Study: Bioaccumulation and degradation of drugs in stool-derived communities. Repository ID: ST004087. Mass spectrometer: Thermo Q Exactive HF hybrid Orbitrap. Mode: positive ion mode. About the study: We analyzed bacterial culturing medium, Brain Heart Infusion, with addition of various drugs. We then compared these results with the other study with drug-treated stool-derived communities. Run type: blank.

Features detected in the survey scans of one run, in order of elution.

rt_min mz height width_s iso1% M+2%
2.24 90.055 2.8e6 5 - -
2.26 72.081 1.6e6 5 - -
2.27 86.097 3.9e6 4 - -
2.27 124.087 2.8e6 4 - -
2.27 120.081 1.1e6 12 - -
2.27 118.065 1.8e6 19 - -
2.29 118.087 8.6e6 4 - -
2.29 74.097 2.3e6 4 - -
2.29 210.129 1.6e7 2 12 -
2.29 192.096 3.8e6 2 - -
2.29 209.122 1.8e6 2 - -
2.29 193.103 1.6e6 2 9 -
2.29 88.113 1.5e6 4 - -
2.29 310.053 1.0e6 2 12 9
2.30 146.165 3.4e6 5 8 -
2.33 124.087 1.9e6 13 - -
2.33 118.087 9.7e6 3 - -
2.34 86.097 4.0e6 3 - -
2.34 72.081 1.6e6 6 - -
2.34 88.113 1.4e6 4 - -
2.37 74.097 2.3e6 2 - -
2.38 207.142 1.9e7 2 9 1
2.41 118.086 1.2e7 4 - -
2.41 102.128 1.5e6 6 - -
2.43 72.081 1.5e6 1 - -
2.43 74.097 2.8e6 5 - -
2.44 112.103 2.3e6 2 - -
2.45 158.109 4.3e7 2 5 5
2.45 141.082 5.7e6 2 5 4
2.45 157.102 3.4e6 2 - -
2.47 150.118 1.1e6 2 5 -
2.49 118.086 1.3e7 5 - -
2.49 72.081 1.5e6 4 - -
2.50 79.022 1.7e6 8 - -
2.52 126.137 1.3e7 3 5 1
2.52 80.131 2.7e6 2 6 -
2.52 170.100 2.5e6 2 5 -
2.52 146.165 1.1e6 5 7 -
2.53 64.016 1.3e6 5 3 -
2.54 90.977 2.3e6 2 - -
2.54 116.071 1.8e6 30 - -
2.55 86.097 4.2e6 13 - -
2.55 104.071 1.4e6 10 - -
2.55 158.964 1.2e6 4 - -
2.56 165.131 4.3e7 3 7 -
2.56 162.113 5.6e6 3 7 -
2.56 226.952 5.5e6 3 3 1
2.56 74.097 2.1e6 4 - -
2.56 362.927 1.4e6 3 6 -
2.56 294.939 1.2e6 3 5 -
2.56 64.016 1.2e6 4 4 -
2.56 102.128 1.4e6 5 - -
2.58 118.086 8.9e6 4 - -
2.58 86.097 4.3e6 7 - -
2.58 74.097 1.9e6 12 - -
2.58 72.081 1.8e6 7 - -
2.61 118.065 2.0e6 6 - -
2.62 122.081 3.8e6 3 4 -
2.62 124.087 1.5e6 5 - -
2.63 79.022 2.3e6 8 - -
2.63 102.128 1.7e6 6 - -
2.63 88.113 1.1e6 4 - -
2.64 118.086 8.0e6 3 - -
2.65 93.074 5.5e6 1 - -
2.65 72.081 1.6e6 2 - -
2.65 90.055 3.4e6 15 - -
2.66 135.096 1.5e6 2 - -
2.66 137.038 1.3e6 3 4 -
2.66 94.078 1.1e6 2 - -
2.68 118.065 1.8e6 5 - -
2.68 72.081 1.4e6 1 - -
2.70 182.985 2.2e6 13 5 -
2.70 72.081 1.5e6 5 - -
2.73 124.087 1.5e6 8 - -
2.74 118.086 7.8e6 5 - -
2.74 118.065 2.0e6 4 - -
2.74 102.128 1.7e6 4 - -
2.78 174.104 1.1e6 2 - -
2.79 118.086 8.5e6 5 - -
2.79 72.081 1.6e6 5 - -
2.79 152.108 4.6e6 2 5 -
2.79 86.097 4.1e6 11 - -
2.79 258.110 2.2e6 2 10 -
2.79 135.081 1.5e6 2 5 -
2.80 109.069 1.7e7 2 3 1
2.80 91.059 1.2e6 2 - -
2.81 175.119 2.0e6 3 7 -
2.81 148.060 2.1e6 3 7 -
2.81 63.064 1.1e6 1 - -
2.82 151.079 2.0e7 2 5 1
2.82 133.069 2.4e6 2 6 -
2.82 87.064 1.1e6 2 - -
2.84 74.097 1.3e6 4 - -
2.85 79.022 2.3e6 4 - -
2.87 118.086 8.0e6 3 - -
2.87 72.081 1.5e6 4 - -
2.88 118.065 2.0e6 6 - -
2.91 118.087 8.7e6 10 - -
2.91 86.097 4.4e6 14 - -
2.91 90.055 3.4e6 10 - -
